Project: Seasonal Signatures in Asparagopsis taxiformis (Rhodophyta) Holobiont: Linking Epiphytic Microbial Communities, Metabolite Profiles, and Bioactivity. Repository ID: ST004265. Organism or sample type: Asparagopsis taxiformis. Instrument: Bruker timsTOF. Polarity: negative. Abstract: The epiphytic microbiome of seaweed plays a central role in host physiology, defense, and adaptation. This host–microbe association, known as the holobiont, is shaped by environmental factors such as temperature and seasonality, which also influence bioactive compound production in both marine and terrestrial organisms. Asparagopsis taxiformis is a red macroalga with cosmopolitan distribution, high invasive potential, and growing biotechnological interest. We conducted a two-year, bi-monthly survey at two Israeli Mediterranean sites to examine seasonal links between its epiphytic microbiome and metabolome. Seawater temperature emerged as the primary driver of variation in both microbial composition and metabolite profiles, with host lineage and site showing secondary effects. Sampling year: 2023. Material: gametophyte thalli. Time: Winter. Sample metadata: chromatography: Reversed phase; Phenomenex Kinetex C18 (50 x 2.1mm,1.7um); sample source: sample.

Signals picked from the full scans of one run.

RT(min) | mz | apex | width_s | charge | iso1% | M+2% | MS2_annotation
0.49 | 192.9148 | 1.2e4 | 11 | - | - | - |
0.49 | 329.9043 | 1.2e4 | 7 | - | - | - |
0.49 | 383.8262 | 1.2e4 | 5 | - | - | - |
0.49 | 284.7349 | 1.2e4 | 14 | - | - | - |
0.49 | 286.7340 | 1.1e4 | 12 | - | - | - |
0.49 | 131.0715 | 9.1e3 | 7 | - | - | - |
0.49 | 303.8998 | 8.7e3 | 5 | - | - | - |
0.49 | 196.8894 | 8.0e3 | 10 | - | - | - |
0.49 | 115.0040 | 7.9e3 | 9 | - | - | - |
0.49 | 314.8344 | 7.6e3 | 7 | - | - | - |
0.49 | 316.8323 | 7.5e3 | 5 | - | - | - |
0.49 | 198.8871 | 7.0e3 | 10 | - | - | - |
0.49 | 152.9835 | 6.9e3 | 7 | - | - | - |
0.49 | 200.8667 | 6.7e3 | 8 | - | - | - |
0.49 | 401.7853 | 5.9e3 | 10 | - | - | - |
0.49 | 138.9226 | 5.7e3 | 10 | - | - | - |
0.49 | 198.8690 | 5.7e3 | 8 | - | - | - |
0.49 | 136.9246 | 5.5e3 | 10 | - | - | - |
0.49 | 204.8970 | 5.5e3 | 5 | - | - | - |
0.49 | 290.8344 | 5.5e3 | 7 | - | - | - |
0.49 | 334.7262 | 5.3e3 | 10 | - | - | - |
0.49 | 218.8901 | 5.2e3 | 7 | - | - | - |
0.49 | 292.8318 | 4.9e3 | 5 | - | - | - |
0.49 | 399.7872 | 4.8e3 | 10 | - | - | - |
0.49 | 238.9205 | 4.5e3 | 7 | - | - | - |
0.49 | 282.7359 | 4.4e3 | 10 | - | - | - |
0.49 | 324.8094 | 4.3e3 | 7 | - | - | - |
0.49 | 320.8116 | 4.3e3 | 7 | - | - | - |
0.49 | 202.8988 | 4.3e3 | 9 | - | - | - |
0.49 | 174.9053 | 4.2e3 | 7 | - | - | - |
0.49 | 204.9147 | 3.9e3 | 10 | - | - | - |
0.49 | 268.8957 | 3.5e3 | 11 | - | - | - |
0.52 | 172.8434 | 1.7e7 | 7 | 1 | 1 | 51 |
0.52 | 170.8454 | 8.8e6 | 7 | 1 | 1 | - |
0.52 | 216.8335 | 6.0e6 | 7 | 1 | 2 | 50 |
0.52 | 214.8355 | 3.0e6 | 7 | 1 | 2 | - |
0.52 | 126.9053 | 1.3e6 | 9 | - | - | - |
0.52 | 244.8286 | 1.8e5 | 7 | - | - | - |
0.52 | 380.7149 | 1.4e5 | 9 | - | - | - |
0.52 | 434.6743 | 9.6e4 | 7 | - | - | - |
0.52 | 128.8935 | 9.1e4 | 7 | - | - | - |
0.52 | 242.8306 | 9.0e4 | 7 | - | - | - |
0.52 | 246.8265 | 8.7e4 | 7 | - | - | - |
0.52 | 324.7550 | 8.1e4 | 7 | - | - | - |
0.52 | 326.7528 | 7.5e4 | 7 | - | - | - |
0.52 | 179.0388 | 7.5e4 | 7 | - | - | - |
0.52 | 432.6762 | 6.5e4 | 7 | - | - | - |
0.52 | 436.6720 | 6.5e4 | 7 | - | - | - |
0.52 | 220.8303 | 5.9e4 | 7 | - | - | - |
0.52 | 181.0545 | 4.7e4 | 7 | - | - | - |
0.52 | 340.7503 | 3.4e4 | 7 | - | - | - |
0.52 | 101.0974 | 3.1e4 | 5 | - | - | - |
0.52 | 342.7484 | 3.1e4 | 7 | - | - | - |
0.52 | 247.9798 | 3.0e4 | 7 | - | - | - |
0.52 | 488.6662 | 2.7e4 | 7 | - | - | - |
0.52 | 322.7571 | 2.7e4 | 7 | - | - | - |
0.52 | 490.6643 | 2.7e4 | 7 | - | - | - |
0.52 | 418.7814 | 2.6e4 | 7 | - | - | - |
0.52 | 190.8987 | 2.6e4 | 7 | - | - | - |
0.52 | 348.7550 | 2.6e4 | 7 | - | - | - |
0.52 | 218.8494 | 2.6e4 | 7 | - | - | - |
0.52 | 192.8967 | 2.5e4 | 7 | - | - | - |
0.52 | 444.6588 | 2.4e4 | 7 | - | - | - |
0.52 | 130.8910 | 2.4e4 | 7 | - | - | - |
0.52 | 420.7796 | 2.4e4 | 7 | - | - | - |
0.52 | 350.7531 | 2.4e4 | 7 | - | - | - |
0.52 | 328.7509 | 2.3e4 | 7 | - | - | - |
0.52 | 390.7515 | 2.0e4 | 7 | - | - | - |
0.52 | 400.6686 | 2.0e4 | 5 | - | - | - |
0.52 | 344.7422 | 1.9e4 | 12 | - | - | - |
0.52 | 442.6608 | 1.7e4 | 5 | - | - | - |
0.52 | 486.6692 | 1.6e4 | 7 | - | - | - |
0.52 | 250.7544 | 1.6e4 | 7 | - | - | - |
0.52 | 228.8138 | 1.5e4 | 17 | - | - | - |
0.52 | 252.7523 | 1.5e4 | 7 | - | - | - |
0.52 | 338.7525 | 1.5e4 | 7 | - | - | - |
0.52 | 230.8117 | 1.4e4 | 18 | - | - | - |
0.52 | 268.8286 | 1.4e4 | 7 | - | - | - |
0.52 | 171.0664 | 1.4e4 | 7 | - | - | - |
0.52 | 322.8428 | 1.3e4 | 7 | - | - | - |
0.52 | 398.6706 | 1.3e4 | 5 | - | - | - |
0.52 | 466.7678 | 1.2e4 | 7 | - | - | - |
0.52 | 402.6665 | 1.2e4 | 5 | - | - | - |
0.52 | 150.9227 | 1.2e4 | 7 | - | - | - |
0.52 | 284.8233 | 1.2e4 | 9 | - | - | - |
0.52 | 320.7404 | 1.1e4 | 5 | - | - | - |
0.52 | 292.8145 | 1.1e4 | 5 | - | - | - |
0.52 | 462.6690 | 1.1e4 | 7 | - | - | - |
0.52 | 220.8471 | 1.1e4 | 7 | - | - | - |
0.52 | 148.9248 | 1.1e4 | 9 | - | - | - |
0.52 | 318.7419 | 1.1e4 | 7 | - | - | - |
0.52 | 392.7493 | 1.1e4 | 7 | - | - | - |
0.52 | 112.9875 | 1.1e4 | 9 | - | - | - |
0.52 | 364.7491 | 1.1e4 | 7 | - | - | - |
0.52 | 290.8170 | 1.1e4 | 5 | - | - | - |
0.52 | 366.7467 | 1.0e4 | 7 | - | - | - |
0.52 | 388.7534 | 1.0e4 | 7 | - | - | - |
0.52 | 310.8255 | 9.9e3 | 9 | - | - | - |
0.52 | 320.8448 | 9.5e3 | 7 | - | - | - |
0.52 | 308.8275 | 9.3e3 | 7 | - | - | - |
0.52 | 270.8264 | 9.3e3 | 7 | - | - | - |
0.52 | 416.7838 | 9.0e3 | 7 | - | - | - |
0.52 | 422.7777 | 8.7e3 | 7 | - | - | - |
0.52 | 146.9495 | 8.4e3 | 9 | - | - | - |
0.52 | 484.6707 | 8.2e3 | 7 | - | - | - |
0.52 | 375.8922 | 8.0e3 | 5 | - | - | - |
0.52 | 352.7511 | 8.0e3 | 7 | - | - | - |
0.52 | 322.8097 | 7.6e3 | 7 | - | - | - |
0.52 | 166.9177 | 7.4e3 | 7 | - | - | - |
0.52 | 328.7242 | 7.3e3 | 9 | - | - | - |
0.52 | 164.9196 | 7.2e3 | 7 | - | - | - |
0.52 | 468.7657 | 6.8e3 | 7 | - | - | - |
0.52 | 464.7696 | 6.8e3 | 5 | - | - | - |
0.52 | 292.7649 | 5.9e3 | 9 | - | - | - |
0.52 | 362.7517 | 5.8e3 | 5 | - | - | - |
0.52 | 103.0040 | 5.5e3 | 11 | - | - | - |
0.52 | 286.8215 | 5.5e3 | 9 | - | - | - |
0.52 | 282.8257 | 5.5e3 | 9 | - | - | - |
0.52 | 248.7563 | 5.4e3 | 7 | - | - | - |
0.52 | 322.7388 | 5.3e3 | 9 | - | - | - |
0.52 | 219.9257 | 5.2e3 | 7 | - | - | - |
0.52 | 398.7108 | 4.8e3 | 9 | - | - | - |
0.52 | 336.7550 | 4.8e3 | 7 | - | - | - |
0.52 | 176.9367 | 4.6e3 | 9 | - | - | - |
0.52 | 176.9026 | 4.6e3 | 7 | - | - | - |
0.52 | 330.7224 | 4.5e3 | 9 | - | - | - |
0.52 | 240.8334 | 4.3e3 | 9 | - | - | - |
0.52 | 302.8343 | 4.2e3 | 7 | - | - | - |
0.52 | 240.8738 | 3.9e3 | 7 | - | - | - |
0.52 | 116.9287 | 3.6e3 | 7 | - | - | - |
0.52 | 316.7438 | 3.5e3 | 5 | - | - | - |
0.55 | 134.9858 | 1.3e4 | 10 | - | - | - |
0.55 | 276.8000 | 8.8e3 | 15 | - | - | - |
0.55 | 120.9109 | 7.8e3 | 12 | - | - | - |
0.55 | 118.9129 | 7.6e3 | 12 | - | - | - |
0.55 | 188.9056 | 6.5e3 | 17 | - | - | - |
0.55 | 226.8314 | 6.1e3 | 14 | - | - | - |
0.55 | 136.9827 | 4.6e3 | 8 | - | - | - |
0.58 | 346.7388 | 3.6e4 | 13 | 1 | 6 | 98 |
0.58 | 180.9333 | 1.3e4 | 9 | - | - | - |
0.58 | 178.9353 | 1.2e4 | 11 | - | - | - |
0.58 | 350.7349 | 1.1e4 | 11 | - | - | - |
0.61 | 200.8384 | 1.3e4 | 25 | - | - | - |
0.61 | 180.8425 | 1.0e4 | 17 | - | - | - |
0.61 | 178.8446 | 9.7e3 | 17 | - | - | - |
0.61 | 202.8363 | 6.7e3 | 21 | - | - | - |
0.65 | 198.8405 | 6.3e3 | 25 | - | - | - |
0.68 | 446.6736 | 4.1e3 | 15 | - | - | - |
0.68 | 294.6893 | 3.7e3 | 11 | - | - | - |
0.70 | 201.0258 | 6.5e3 | 38 | - | - | - |
0.74 | 215.8493 | 1.9e4 | 15 | - | - | - |
0.76 | 217.8472 | 9.8e3 | 19 | - | - | - |
0.76 | 213.8513 | 8.9e3 | 16 | - | - | - |
0.78 | 261.8380 | 1.6e4 | 14 | - | - | - |
0.80 | 214.8941 | 2.4e4 | 17 | 1 | 6 | 27 |
0.80 | 212.8965 | 1.9e4 | 17 | - | - | - |
0.80 | 263.8357 | 1.6e4 | 14 | - | - | - |
0.84 | 309.8239 | 1.7e4 | 16 | - | - | - |
0.86 | 190.8990 | 8.4e3 | 15 | - | - | - |
0.86 | 248.8247 | 7.5e3 | 47 | - | - | - |
0.88 | 258.8440 | 1.6e5 | 31 | 1 | 5 | - |
0.88 | 256.8461 | 8.1e4 | 34 | 1 | 5 | - |
0.92 | 174.9928 | 8.2e3 | 67 | - | - | - |
0.96 | 217.0036 | 5.4e4 | 63 | 1 | 8 | - |
1.25 | 256.8913 | 3.8e3 | 89 | - | - | - |
1.35 | 121.0297 | 6.0e3 | 69 | - | - | - |
2.67 | 222.9155 | 6.4e3 | 257 | - | - | - |
3.33 | 141.0173 | 4.3e3 | 216 | - | - | - |
3.64 | 246.9273 | 4.4e3 | 32 | - | - | - |
4.22 | 394.8519 | 4.3e3 | 144 | - | - | - |
4.22 | 416.6811 | 3.6e3 | 40 | - | - | - |
4.25 | 420.6768 | 4.3e3 | 38 | - | - | - |
4.29 | 288.8879 | 3.8e3 | 200 | - | - | - |
4.29 | 420.1886 | 3.5e3 | 7 | - | - | - |
4.41 | 466.6651 | 7.3e3 | 26 | - | - | - |
4.41 | 464.6673 | 7.0e3 | 27 | - | - | - |
4.62 | 328.8802 | 5.0e3 | 156 | - | - | - |
4.66 | 304.9323 | 4.5e3 | 15 | - | - | - |
4.73 | 179.0353 | 5.8e4 | 13 | 1 | 9 | - | C9H7O4-
4.73 | 120.0219 | 5.2e3 | 14 | - | - | - |
4.75 | 304.8321 | 5.6e3 | 13 | - | - | - |
4.82 | 151.0404 | 1.2e4 | 13 | 1 | 12 | - |
4.87 | 253.1453 | 4.1e3 | 22 | - | - | - |
4.87 | 209.1551 | 4.1e3 | 14 | - | - | - |
4.89 | 328.7237 | 1.5e4 | 18 | - | - | - |
4.89 | 320.7599 | 1.0e4 | 25 | - | - | - |
4.89 | 330.7214 | 6.8e3 | 19 | - | - | - |
4.92 | 326.7258 | 1.2e4 | 20 | - | - | - |
4.92 | 322.7577 | 1.0e4 | 30 | - | - | - |
4.92 | 324.7278 | 3.8e3 | 20 | - | - | - |
4.94 | 342.9017 | 4.6e3 | 11 | - | - | - |
5.01 | 182.8253 | 1.3e4 | 105 | - | - | - |
5.07 | 180.8273 | 7.9e3 | 94 | - | - | - |
5.07 | 402.8340 | 6.5e3 | 10 | - | - | - |
5.18 | 335.0520 | 2.3e4 | 9 | 1 | 16 | - |
5.18 | 379.0420 | 1.8e4 | 9 | 1 | 17 | - |
5.18 | 184.8232 | 6.1e3 | 109 | - | - | - |
5.20 | 294.7629 | 4.3e3 | 139 | - | - | - |
5.26 | 240.7519 | 7.2e3 | 7 | - | - | - |
5.26 | 452.5826 | 6.8e3 | 7 | - | - | - |
5.26 | 238.7541 | 6.4e3 | 7 | - | - | - |
5.26 | 450.5843 | 5.8e3 | 7 | - | - | - |
5.26 | 373.6769 | 4.0e3 | 31 | - | - | - |
5.28 | 160.8433 | 9.3e4 | 36 | - | - | - |
5.28 | 370.6754 | 7.6e4 | 35 | - | - | - |
5.28 | 158.8453 | 4.8e4 | 36 | - | - | - |
5.28 | 239.0781 | 1.6e4 | 33 | - | - | - |
5.28 | 426.7142 | 4.7e3 | 7 | - | - | - |
5.28 | 424.7166 | 4.6e3 | 7 | - | - | - |
5.32 | 374.6713 | 7.1e4 | 34 | - | - | - |
5.32 | 162.8413 | 4.6e4 | 35 | - | - | - |
5.32 | 368.6775 | 2.0e4 | 35 | - | - | - |
5.32 | 376.6694 | 1.9e4 | 34 | - | - | - |
5.34 | 372.6734 | 1.1e5 | 33 | - | - | - |
5.37 | 448.6451 | 1.3e4 | 9 | - | - | - |
5.37 | 450.6431 | 1.1e4 | 9 | - | - | - |
5.37 | 446.6471 | 8.9e3 | 9 | - | - | - |
5.37 | 452.6411 | 4.0e3 | 8 | - | - | - |
5.39 | 538.5461 | 4.9e3 | 8 | - | - | - |
5.39 | 540.5444 | 4.3e3 | 8 | - | - | - |
5.41 | 492.6618 | 2.5e4 | 8 | 1 | 6 | 68 |
5.41 | 332.8267 | 2.4e4 | 8 | - | - | - |
5.41 | 490.6638 | 1.5e4 | 8 | - | - | - |
5.41 | 330.8290 | 1.3e4 | 8 | - | - | - |
5.41 | 334.8246 | 1.2e4 | 8 | - | - | - |
5.41 | 500.1253 | 5.1e3 | 9 | - | - | - |
5.41 | 496.6577 | 4.9e3 | 9 | - | - | - |
5.41 | 292.7650 | 4.8e3 | 137 | - | - | - |
5.41 | 498.1271 | 4.6e3 | 9 | - | - | - |
5.41 | 488.6662 | 4.1e3 | 9 | - | - | - |
5.43 | 418.2005 | 6.6e4 | 9 | 1 | 26 | 5 |
5.43 | 440.1825 | 6.0e3 | 9 | 1 | 27 | - |
5.45 | 309.1716 | 1.6e4 | 11 | 1 | 20 | - |
5.47 | 293.1768 | 1.0e5 | 7 | 1 | 17 | 2 |
5.47 | 236.1062 | 3.8e4 | 7 | 1 | 15 | - |
5.47 | 221.1551 | 2.0e4 | 7 | - | - | - |
5.47 | 315.1587 | 6.5e3 | 7 | - | - | - |
5.47 | 157.1238 | 6.1e3 | 10 | - | - | - |
5.50 | 220.1476 | 5.4e3 | 5 | - | - | - |
5.50 | 311.1871 | 5.2e3 | 9 | - | - | - |
5.52 | 492.5949 | 4.4e4 | 8 | 1 | 7 | 103 |
5.52 | 490.5969 | 2.3e4 | 8 | - | - | - |
5.52 | 496.5910 | 2.2e4 | 8 | - | - | - |
5.52 | 488.5992 | 5.5e3 | 8 | - | - | - |
5.52 | 498.5897 | 4.8e3 | 8 | - | - | - |
5.56 | 452.6635 | 4.9e3 | 8 | - | - | - |
5.58 | 257.9429 | 1.8e4 | 8 | 1 | 10 | - |
5.58 | 450.6650 | 3.7e3 | 6 | - | - | - |
5.69 | 418.6789 | 7.4e3 | 38 | - | - | - |
5.69 | 500.6037 | 5.4e3 | 8 | - | - | - |
5.69 | 416.6808 | 5.1e3 | 41 | - | - | - |
5.69 | 498.6438 | 4.7e3 | 9 | - | - | - |
5.71 | 400.6683 | 3.5e4 | 9 | 1 | 5 | 61 |
5.71 | 398.6704 | 2.4e4 | 8 | - | - | - |
5.71 | 396.6724 | 5.9e3 | 9 | - | - | - |
5.71 | 404.6641 | 5.3e3 | 9 | - | - | - |
5.71 | 420.6768 | 5.1e3 | 40 | - | - | - |
5.71 | 500.6404 | 4.3e3 | 8 | - | - | - |
5.71 | 498.6050 | 4.1e3 | 9 | - | - | - |
5.71 | 418.7152 | 4.0e3 | 7 | - | - | - |
5.73 | 530.5742 | 1.8e4 | 7 | - | - | - |
5.73 | 532.5720 | 1.7e4 | 7 | - | - | - |
5.73 | 528.5763 | 1.0e4 | 7 | - | - | - |
5.73 | 534.5701 | 8.8e3 | 7 | - | - | - |
5.73 | 195.1396 | 4.5e3 | 8 | - | - | - |
5.73 | 239.1294 | 4.1e3 | 8 | - | - | - |
5.75 | 320.9640 | 4.9e3 | 7 | - | - | - |
5.77 | 540.5811 | 9.9e3 | 7 | - | - | - |
5.77 | 542.5792 | 6.7e3 | 8 | - | - | - |
5.77 | 538.5833 | 6.2e3 | 8 | - | - | - |
5.84 | 468.6594 | 3.5e3 | 11 | - | - | - |
5.85 | 466.6637 | 4.2e3 | 18 | - | - | - |
5.85 | 174.8412 | 3.7e3 | 25 | - | - | - |
5.87 | 126.9052 | 4.0e5 | 13 | - | - | - |
5.87 | 446.6562 | 3.2e4 | 8 | - | - | - |
5.87 | 450.6523 | 1.1e4 | 8 | - | - | - |
5.87 | 172.8433 | 7.3e3 | 25 | - | - | - |
5.87 | 546.5915 | 6.5e3 | 8 | - | - | - |
5.87 | 592.5798 | 5.5e3 | 8 | - | - | - |
5.87 | 544.5933 | 4.2e3 | 9 | - | - | - |
5.89 | 448.6546 | 3.1e4 | 8 | - | - | - |
5.89 | 444.6587 | 1.1e4 | 8 | - | - | - |
5.89 | 594.5789 | 5.3e3 | 8 | - | - | - |
5.89 | 548.5896 | 4.3e3 | 8 | - | - | - |
5.95 | 276.9376 | 2.1e4 | 7 | 1 | 9 | - |
5.97 | 290.9532 | 1.1e4 | 7 | - | - | - |
5.97 | 100.9860 | 3.6e3 | 149 | - | - | - |
6.06 | 195.1396 | 3.6e4 | 7 | 1 | 12 | - |
6.06 | 239.1292 | 1.1e4 | 7 | - | - | - | C13H19O4-
6.08 | 171.1394 | 4.8e3 | 9 | - | - | - |
6.10 | 350.9742 | 4.3e3 | 6 | - | - | - |
6.11 | 209.1551 | 3.7e3 | 8 | - | - | - |
6.13 | 572.5037 | 1.6e4 | 10 | - | - | - |
6.13 | 570.5061 | 1.1e4 | 10 | - | - | - |
6.13 | 574.5017 | 1.1e4 | 10 | - | - | - |
6.13 | 412.6685 | 5.9e3 | 7 | - | - | - |
6.13 | 576.4996 | 4.8e3 | 10 | - | - | - |
6.13 | 414.6660 | 4.5e3 | 6 | - | - | - |
6.13 | 568.5081 | 4.4e3 | 10 | - | - | - |
6.13 | 410.6704 | 4.2e3 | 6 | - | - | - |
6.22 | 460.6720 | 7.1e4 | 6 | 1 | 8 | 69 |
6.22 | 458.6741 | 4.9e4 | 6 | 1 | 7 | - |
6.22 | 464.6678 | 1.4e4 | 6 | - | - | - |
6.22 | 456.6761 | 1.2e4 | 6 | - | - | - |
6.22 | 316.8321 | 1.1e4 | 6 | - | - | - |
6.22 | 534.7084 | 5.4e3 | 5 | - | - | - |
6.22 | 314.8341 | 4.9e3 | 6 | - | - | - |
6.22 | 318.8298 | 4.5e3 | 8 | - | - | - |
6.22 | 474.6881 | 4.4e3 | 8 | - | - | - |
6.22 | 298.8215 | 4.2e3 | 8 | - | - | - |
6.22 | 472.6900 | 3.8e3 | 5 | - | - | - |
6.22 | 536.7066 | 3.6e3 | 5 | - | - | - |
6.22 | 532.7111 | 3.6e3 | 5 | - | - | - |
6.24 | 206.1554 | 5.6e3 | 8 | - | - | - |
6.26 | 644.5563 | 5.0e3 | 8 | - | - | - |
6.26 | 642.5575 | 5.0e3 | 8 | - | - | - |
6.26 | 526.7375 | 3.6e3 | 7 | - | - | - |
6.28 | 326.9069 | 3.3e5 | 8 | 1 | 10 | 49 |
6.28 | 324.9090 | 1.7e5 | 8 | 1 | 10 | - |
6.28 | 235.1221 | 2.2e4 | 6 | 1 | 18 | - |
6.28 | 221.1551 | 1.4e4 | 6 | - | - | - |
6.28 | 153.1288 | 1.1e4 | 7 | - | - | - |
6.28 | 197.1186 | 7.2e3 | 8 | - | - | - |
6.28 | 292.1925 | 7.1e3 | 6 | - | - | - |
6.28 | 352.2133 | 4.2e3 | 5 | - | - | - |
6.34 | 334.8972 | 1.2e4 | 144 | - | - | - |
6.34 | 223.0287 | 4.1e3 | 6 | - | - | - |
6.36 | 400.8690 | 8.9e3 | 67 | - | - | - |
6.36 | 122.9678 | 8.4e3 | 225 | - | - | - |
6.36 | 312.9151 | 5.4e3 | 154 | - | - | - |
6.36 | 440.8616 | 4.9e3 | 67 | - | - | - |
6.36 | 250.7543 | 3.5e3 | 14 | - | - | - |
6.38 | 778.4079 | 1.7e4 | 6 | - | - | - |
6.38 | 776.4100 | 1.6e4 | 6 | - | - | - |
6.38 | 774.4116 | 1.1e4 | 6 | - | - | - |
6.38 | 780.4064 | 8.7e3 | 6 | - | - | - |
6.40 | 232.0445 | 3.6e3 | 5 | - | - | - |
6.41 | 206.9505 | 9.8e3 | 164 | - | - | - |
6.43 | 204.9138 | 3.8e3 | 165 | - | - | - |
6.45 | 188.9398 | 2.4e4 | 184 | - | - | - |
6.47 | 579.6558 | 4.1e4 | 6 | 1 | 14 | 67 |
6.47 | 577.6575 | 2.6e4 | 6 | 1 | 15 | - |
6.47 | 294.9046 | 1.1e4 | 158 | - | - | - |
6.47 | 575.6597 | 6.8e3 | 6 | - | - | - |
6.47 | 499.7288 | 4.9e3 | 6 | - | - | - |
6.47 | 497.7314 | 4.2e3 | 7 | - | - | - |
6.47 | 223.1346 | 3.5e3 | 8 | - | - | - |
6.49 | 583.6514 | 8.2e3 | 6 | - | - | - |
6.51 | 292.8148 | 9.1e3 | 9 | - | - | - |
6.51 | 290.8169 | 8.8e3 | 8 | - | - | - |
6.51 | 277.1850 | 8.1e3 | 14 | 1 | 20 | - |
6.51 | 228.8138 | 3.8e3 | 107 | - | - | - |
6.53 | 533.8886 | 4.0e3 | 6 | - | - | - |
6.61 | 126.9226 | 1.4e4 | 8 | - | - | - |
6.61 | 124.9246 | 1.3e4 | 8 | - | - | - |
6.61 | 138.9405 | 1.3e4 | 8 | - | - | - |
6.61 | 140.9383 | 1.1e4 | 7 | - | - | - |
6.61 | 446.7103 | 4.4e3 | 7 | - | - | - |
6.61 | 432.6954 | 4.1e3 | 5 | - | - | - |
6.61 | 467.0909 | 3.9e3 | 13 | - | - | - |
6.61 | 386.6892 | 3.8e3 | 5 | - | - | - |
6.63 | 276.8198 | 3.6e3 | 19 | - | - | - |
6.65 | 328.9227 | 1.3e5 | 14 | 1 | 11 | 50 |
6.65 | 326.9247 | 6.8e4 | 14 | 1 | 10 | - |
6.65 | 445.1879 | 5.6e4 | 7 | 1 | 29 | 5 |
6.65 | 265.1091 | 1.6e4 | 8 | 1 | 15 | - |
6.65 | 771.3408 | 1.2e4 | 7 | 1 | 54 | - |
6.65 | 145.0510 | 9.1e3 | 8 | - | - | - |
6.65 | 425.1590 | 8.3e3 | 7 | - | - | - |
6.65 | 371.0735 | 5.1e3 | 8 | - | - | - |
6.65 | 385.1667 | 4.5e3 | 10 | - | - | - |
6.65 | 431.1719 | 4.5e3 | 5 | - | - | - |
6.65 | 297.1542 | 4.2e3 | 11 | - | - | - |
6.65 | 465.0928 | 3.8e3 | 12 | - | - | - |
6.65 | 115.0404 | 3.8e3 | 8 | - | - | - |
6.65 | 274.8217 | 3.6e3 | 20 | - | - | - |
6.68 | 265.1488 | 1.3e4 | 7 | - | - | - |
6.68 | 513.0794 | 3.6e3 | 13 | - | - | - |
6.72 | 140.9785 | 3.5e3 | 158 | - | - | - |
6.73 | 228.9325 | 1.4e4 | 162 | - | - | - |
6.75 | 291.2008 | 7.8e3 | 8 | - | - | - |
6.81 | 211.1345 | 1.6e5 | 7 | 1 | 13 | - | C12H19O3-
6.81 | 167.1446 | 4.6e4 | 7 | 1 | 14 | - |
6.81 | 154.0640 | 2.8e4 | 7 | - | - | - |
6.81 | 216.8335 | 2.6e4 | 14 | - | - | - |
6.81 | 164.9197 | 2.6e4 | 11 | - | - | - |
6.81 | 166.9177 | 2.1e4 | 11 | - | - | - |
6.81 | 214.8354 | 1.3e4 | 14 | - | - | - |
6.81 | 218.8315 | 1.3e4 | 14 | - | - | - |
6.81 | 384.7584 | 3.5e3 | 10 | - | - | - |
6.84 | 659.5643 | 1.3e4 | 5 | - | - | - |
6.84 | 657.5659 | 1.3e4 | 5 | - | - | - |
6.84 | 661.5620 | 7.5e3 | 5 | - | - | - |
6.84 | 655.5681 | 6.6e3 | 7 | - | - | - |
6.84 | 382.7603 | 3.5e3 | 11 | - | - | - |
6.86 | 247.0982 | 1.0e4 | 6 | - | - | - |
6.86 | 594.9651 | 4.8e3 | 6 | - | - | - |
6.90 | 311.1696 | 1.4e4 | 9 | 1 | 18 | - |
6.92 | 286.8388 | 7.0e3 | 7 | - | - | - |
6.94 | 599.7897 | 4.7e3 | 6 | - | - | - |
